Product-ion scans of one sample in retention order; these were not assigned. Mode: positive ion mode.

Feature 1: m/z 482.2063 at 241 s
164.929 (int. 56)
220.169 (int. 59)
270.934 (int. 56)
339.253 (int. 100)
367.092 (int. 57)
388.742 (int. 57)
402.833 (int. 88)
407.205 (int. 63)
434.453 (int. 66)
464.734 (int. 57)

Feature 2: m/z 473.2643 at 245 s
199.131 (int. 11)
371.109 (int. 10)
399.229 (int. 11)
409.163 (int. 98)
410.258 (int. 21)
415.244 (int. 20)
417.154 (int. 33)
437.174 (int. 42)
455.195 (int. 100)
456.101 (int. 18)

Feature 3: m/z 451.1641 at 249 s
331.038 (int. 4)
387.089 (int. 54)
395.017 (int. 100)
433.049 (int. 45)

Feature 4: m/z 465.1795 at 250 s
331.164 (int. 5)
387.139 (int. 63)
409.041 (int. 49)
433.090 (int. 100)

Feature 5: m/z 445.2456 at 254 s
313.230 (int. 13)
357.251 (int. 11)
385.186 (int. 12)
387.241 (int. 11)
399.340 (int. 13)
409.304 (int. 23)
427.219 (int. 100)
428.425 (int. 12)
429.153 (int. 47)
436.768 (int. 12)

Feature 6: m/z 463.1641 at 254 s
275.008 (int. 15)
351.040 (int. 19)
407.102 (int. 100)
463.165 (int. 32)

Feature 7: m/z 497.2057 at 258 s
196.957 (int. 11)
401.136 (int. 44)
419.123 (int. 100)
440.062 (int. 8)
441.059 (int. 7)
447.093 (int. 24)
465.091 (int. 55)
466.087 (int. 4)
479.121 (int. 26)

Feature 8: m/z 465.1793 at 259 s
331.119 (int. 5)
387.133 (int. 64)
409.082 (int. 47)
433.111 (int. 100)

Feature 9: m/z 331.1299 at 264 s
83.047 (int. 10)
174.960 (int. 70)
180.981 (int. 7)
227.103 (int. 8)
231.050 (int. 42)
275.048 (int. 100)

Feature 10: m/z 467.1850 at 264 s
331.129 (int. 13)
332.134 (int. 28)
333.136 (int. 72)
371.188 (int. 13)
378.094 (int. 10)
379.096 (int. 27)
389.199 (int. 55)
411.122 (int. 12)
435.160 (int. 100)
467.185 (int. 98)

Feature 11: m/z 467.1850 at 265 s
387.206 (int. 12)
388.190 (int. 64)
389.172 (int. 56)
409.098 (int. 7)
410.126 (int. 27)
411.091 (int. 20)
433.170 (int. 13)
434.146 (int. 100)
435.124 (int. 98)

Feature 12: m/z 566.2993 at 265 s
465.201 (int. 100)
466.217 (int. 5)
467.140 (int. 4)
503.395 (int. 7)
504.390 (int. 5)
506.901 (int. 6)
525.068 (int. 12)
547.164 (int. 7)
548.295 (int. 12)
549.305 (int. 18)

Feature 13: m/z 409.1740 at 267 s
331.134 (int. 59)
352.077 (int. 5)
353.069 (int. 5)
377.051 (int. 100)
391.201 (int. 6)

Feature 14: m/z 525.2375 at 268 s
284.889 (int. 4)
293.189 (int. 5)
401.189 (int. 10)
419.219 (int. 18)
426.871 (int. 5)
465.070 (int. 34)
466.130 (int. 100)
467.105 (int. 65)
483.112 (int. 77)
507.162 (int. 8)

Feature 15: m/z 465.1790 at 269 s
331.098 (int. 5)
387.102 (int. 67)
409.045 (int. 27)
433.106 (int. 100)

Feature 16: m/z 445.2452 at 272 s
140.095 (int. 39)
160.931 (int. 100)
316.272 (int. 21)
385.433 (int. 71)
401.696 (int. 40)
413.273 (int. 20)
427.444 (int. 92)
428.442 (int. 28)
429.193 (int. 45)
436.866 (int. 54)

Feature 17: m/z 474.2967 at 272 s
331.280 (int. 5)
377.089 (int. 4)
386.396 (int. 7)
387.162 (int. 100)
437.250 (int. 9)
438.384 (int. 7)
455.415 (int. 14)
456.560 (int. 11)
457.342 (int. 6)

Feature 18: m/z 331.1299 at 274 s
83.026 (int. 10)
174.929 (int. 65)
181.016 (int. 6)
226.983 (int. 10)
230.976 (int. 42)
275.007 (int. 100)

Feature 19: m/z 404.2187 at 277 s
201.186 (int. 24)
235.117 (int. 28)
261.259 (int. 21)
318.151 (int. 19)
344.150 (int. 39)
348.947 (int. 72)
369.328 (int. 19)
386.399 (int. 32)
387.319 (int. 100)
395.870 (int. 32)

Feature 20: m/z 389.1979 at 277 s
175.015 (int. 6)
176.019 (int. 4)
232.082 (int. 4)
277.073 (int. 6)
332.134 (int. 30)
333.136 (int. 100)
389.199 (int. 17)

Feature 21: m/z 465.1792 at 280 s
387.155 (int. 65)
409.061 (int. 35)
433.119 (int. 100)
447.289 (int. 4)

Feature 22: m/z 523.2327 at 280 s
279.229 (int. 5)
316.924 (int. 6)
348.272 (int. 13)
393.105 (int. 4)
463.153 (int. 12)
464.212 (int. 6)
465.159 (int. 100)
487.237 (int. 5)
504.423 (int. 9)
505.373 (int. 22)

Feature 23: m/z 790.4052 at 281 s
407.342 (int. 11)
409.179 (int. 12)
492.326 (int. 12)
503.059 (int. 11)
605.409 (int. 15)
692.041 (int. 20)
693.027 (int. 22)
705.187 (int. 17)
771.751 (int. 15)
773.296 (int. 100)

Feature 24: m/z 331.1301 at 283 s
83.018 (int. 10)
100.993 (int. 5)
174.960 (int. 76)
180.967 (int. 5)
227.019 (int. 11)
231.058 (int. 42)
275.057 (int. 100)

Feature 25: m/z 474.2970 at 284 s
371.814 (int. 9)
377.288 (int. 8)
387.123 (int. 100)
418.267 (int. 7)
437.267 (int. 18)
438.312 (int. 22)
439.167 (int. 9)
455.350 (int. 29)
456.290 (int. 34)
457.170 (int. 34)

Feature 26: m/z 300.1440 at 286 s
106.135 (int. 11)
114.133 (int. 9)
126.112 (int. 9)
233.095 (int. 8)
241.099 (int. 20)
254.215 (int. 14)
258.098 (int. 10)
267.097 (int. 9)
282.178 (int. 48)
283.144 (int. 100)

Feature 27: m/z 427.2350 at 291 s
111.015 (int. 12)
129.024 (int. 17)
269.146 (int. 100)
287.258 (int. 22)
315.177 (int. 11)
328.815 (int. 34)
381.323 (int. 7)
391.199 (int. 9)
409.105 (int. 72)
410.221 (int. 18)

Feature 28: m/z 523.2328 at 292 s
280.251 (int. 18)
347.318 (int. 29)
348.282 (int. 43)
349.266 (int. 14)
464.124 (int. 14)
465.163 (int. 100)
486.372 (int. 20)
487.264 (int. 14)
504.367 (int. 46)
505.307 (int. 57)

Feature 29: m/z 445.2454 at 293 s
129.085 (int. 11)
159.049 (int. 13)
197.916 (int. 11)
284.873 (int. 21)
300.147 (int. 22)
341.023 (int. 14)
343.130 (int. 22)
364.836 (int. 15)
427.325 (int. 16)
445.244 (int. 100)

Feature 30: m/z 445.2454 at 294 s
221.012 (int. 13)
333.200 (int. 10)
385.239 (int. 18)
387.220 (int. 10)
389.197 (int. 10)
399.456 (int. 13)
409.359 (int. 44)
427.287 (int. 100)
428.202 (int. 14)
429.067 (int. 75)

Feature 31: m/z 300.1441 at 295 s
90.068 (int. 21)
123.045 (int. 18)
168.079 (int. 21)
201.254 (int. 15)
211.159 (int. 12)
224.907 (int. 20)
240.909 (int. 14)
254.260 (int. 12)
282.137 (int. 77)
283.158 (int. 100)

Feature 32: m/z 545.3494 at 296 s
393.236 (int. 30)
394.052 (int. 25)
449.199 (int. 43)
450.143 (int. 75)
485.064 (int. 45)
487.224 (int. 36)
489.171 (int. 33)
513.348 (int. 44)
526.520 (int. 43)
527.292 (int. 100)

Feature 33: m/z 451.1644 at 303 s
331.156 (int. 5)
387.168 (int. 64)
394.157 (int. 10)
395.103 (int. 100)
433.166 (int. 58)

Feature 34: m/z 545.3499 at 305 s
343.362 (int. 21)
393.200 (int. 21)
423.282 (int. 25)
449.253 (int. 35)
450.071 (int. 61)
485.015 (int. 44)
489.116 (int. 100)
496.448 (int. 22)
509.364 (int. 36)
527.248 (int. 100)

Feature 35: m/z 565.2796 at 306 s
119.144 (int. 5)
156.049 (int. 6)
186.218 (int. 5)
205.146 (int. 6)
331.126 (int. 6)
354.298 (int. 6)
387.192 (int. 12)
395.101 (int. 27)
451.164 (int. 100)
509.217 (int. 28)

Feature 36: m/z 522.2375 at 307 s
347.269 (int. 18)
348.322 (int. 18)
448.069 (int. 11)
449.075 (int. 100)
466.206 (int. 15)
485.486 (int. 8)
486.401 (int. 10)
503.456 (int. 32)
504.478 (int. 64)
505.229 (int. 21)

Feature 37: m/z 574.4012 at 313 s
476.376 (int. 20)
477.214 (int. 24)
487.318 (int. 18)
515.164 (int. 23)
517.335 (int. 22)
555.462 (int. 42)
556.369 (int. 100)
557.196 (int. 71)
565.135 (int. 38)
565.906 (int. 20)

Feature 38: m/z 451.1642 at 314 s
387.101 (int. 31)
395.033 (int. 100)
433.106 (int. 29)

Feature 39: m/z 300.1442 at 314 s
124.128 (int. 12)
155.086 (int. 17)
227.100 (int. 13)
252.112 (int. 13)
258.242 (int. 17)
264.293 (int. 13)
268.152 (int. 19)
282.256 (int. 66)
283.056 (int. 100)
284.047 (int. 16)

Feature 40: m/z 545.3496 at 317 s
300.248 (int. 32)
322.370 (int. 18)
478.449 (int. 16)
485.128 (int. 32)
487.419 (int. 21)
513.392 (int. 17)
527.333 (int. 30)
535.605 (int. 47)
536.706 (int. 100)
537.566 (int. 13)

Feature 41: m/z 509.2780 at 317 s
339.241 (int. 11)
449.282 (int. 3)
453.209 (int. 48)
454.264 (int. 6)
473.394 (int. 2)
491.408 (int. 9)
492.304 (int. 2)
509.283 (int. 100)

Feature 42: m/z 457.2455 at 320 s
283.314 (int. 8)
327.246 (int. 14)
372.245 (int. 16)
397.241 (int. 13)
399.296 (int. 12)
411.311 (int. 8)
415.432 (int. 8)
421.340 (int. 17)
438.746 (int. 9)
439.458 (int. 100)

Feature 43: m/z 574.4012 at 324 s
365.969 (int. 23)
459.426 (int. 25)
487.331 (int. 58)
488.440 (int. 20)
511.170 (int. 27)
542.413 (int. 26)
555.339 (int. 53)
556.446 (int. 100)
557.351 (int. 69)
565.005 (int. 38)

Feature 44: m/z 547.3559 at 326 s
417.128 (int. 8)
448.951 (int. 15)
487.276 (int. 29)
488.175 (int. 11)
511.372 (int. 16)
515.358 (int. 22)
529.305 (int. 100)
530.401 (int. 63)
538.378 (int. 9)
547.350 (int. 20)

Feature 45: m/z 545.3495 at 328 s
307.769 (int. 12)
323.128 (int. 10)
415.130 (int. 14)
458.025 (int. 12)
459.411 (int. 9)
471.248 (int. 11)
477.108 (int. 22)
497.437 (int. 31)
513.339 (int. 17)
527.427 (int. 100)

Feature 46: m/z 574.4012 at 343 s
487.368 (int. 52)
488.849 (int. 23)
489.796 (int. 24)
516.431 (int. 19)
523.264 (int. 25)
539.017 (int. 33)
542.354 (int. 21)
555.664 (int. 54)
556.550 (int. 100)
557.488 (int. 39)

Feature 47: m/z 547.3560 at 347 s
284.953 (int. 9)
418.292 (int. 11)
487.291 (int. 48)
488.271 (int. 19)
511.376 (int. 23)
512.267 (int. 19)
528.757 (int. 16)
529.366 (int. 65)
530.307 (int. 100)
538.637 (int. 25)

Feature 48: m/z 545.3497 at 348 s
223.022 (int. 20)
265.313 (int. 19)
301.197 (int. 47)
413.343 (int. 27)
415.268 (int. 69)
485.104 (int. 28)
517.289 (int. 19)
527.434 (int. 100)
528.357 (int. 60)
536.310 (int. 42)

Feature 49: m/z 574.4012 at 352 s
419.464 (int. 20)
451.443 (int. 51)
452.427 (int. 50)
487.198 (int. 20)
531.377 (int. 20)
542.463 (int. 22)
555.406 (int. 31)
556.435 (int. 100)
557.379 (int. 59)
565.695 (int. 25)

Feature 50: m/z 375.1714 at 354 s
263.047 (int. 43)
319.109 (int. 100)
375.172 (int. 63)

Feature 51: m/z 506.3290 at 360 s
184.073 (int. 7)
320.111 (int. 5)
321.114 (int. 5)
375.170 (int. 13)
376.176 (int. 69)
377.178 (int. 100)
432.237 (int. 21)
433.241 (int. 73)
489.305 (int. 17)

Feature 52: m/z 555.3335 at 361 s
311.255 (int. 9)
423.365 (int. 9)
487.321 (int. 15)
495.504 (int. 21)
496.653 (int. 9)
497.396 (int. 15)
519.478 (int. 11)
537.349 (int. 100)
538.314 (int. 24)
547.308 (int. 23)

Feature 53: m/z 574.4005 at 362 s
333.407 (int. 30)
431.135 (int. 66)
451.188 (int. 34)
487.256 (int. 100)
488.210 (int. 65)
514.233 (int. 31)
521.181 (int. 43)
555.509 (int. 43)
556.415 (int. 65)
557.398 (int. 35)

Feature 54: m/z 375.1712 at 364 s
263.047 (int. 42)
319.109 (int. 100)
375.172 (int. 63)

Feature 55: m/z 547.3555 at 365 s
403.486 (int. 13)
487.303 (int. 80)
488.232 (int. 28)
489.168 (int. 12)
503.260 (int. 12)
511.448 (int. 23)
528.503 (int. 24)
529.396 (int. 80)
530.351 (int. 100)
538.346 (int. 21)

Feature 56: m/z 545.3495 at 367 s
193.096 (int. 18)
222.095 (int. 17)
311.260 (int. 14)
393.262 (int. 18)
473.753 (int. 41)
484.044 (int. 31)
485.157 (int. 18)
496.354 (int. 16)
503.556 (int. 17)
527.374 (int. 100)

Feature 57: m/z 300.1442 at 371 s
101.077 (int. 16)
124.063 (int. 16)
168.090 (int. 30)
171.108 (int. 16)
194.245 (int. 19)
198.932 (int. 24)
238.089 (int. 21)
240.173 (int. 65)
254.264 (int. 43)
283.262 (int. 100)

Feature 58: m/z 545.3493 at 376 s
184.073 (int. 100)
185.077 (int. 19)
527.411 (int. 4)

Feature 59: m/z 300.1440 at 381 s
198.194 (int. 14)
205.061 (int. 21)
223.247 (int. 11)
240.121 (int. 26)
258.214 (int. 12)
264.268 (int. 38)
272.341 (int. 11)
280.052 (int. 14)
282.248 (int. 100)
283.122 (int. 65)

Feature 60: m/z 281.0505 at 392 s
150.197 (int. 12)
165.153 (int. 9)
167.167 (int. 9)
207.162 (int. 43)
235.224 (int. 15)
238.251 (int. 11)
239.223 (int. 13)
245.294 (int. 47)
263.308 (int. 100)
264.286 (int. 9)

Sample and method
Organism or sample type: Homo sapiens
MS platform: LTQ Velos ETD
Method: LC-MS/MS lipidomics positive mode
Clinical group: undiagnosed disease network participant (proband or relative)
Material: blood plasma
Study: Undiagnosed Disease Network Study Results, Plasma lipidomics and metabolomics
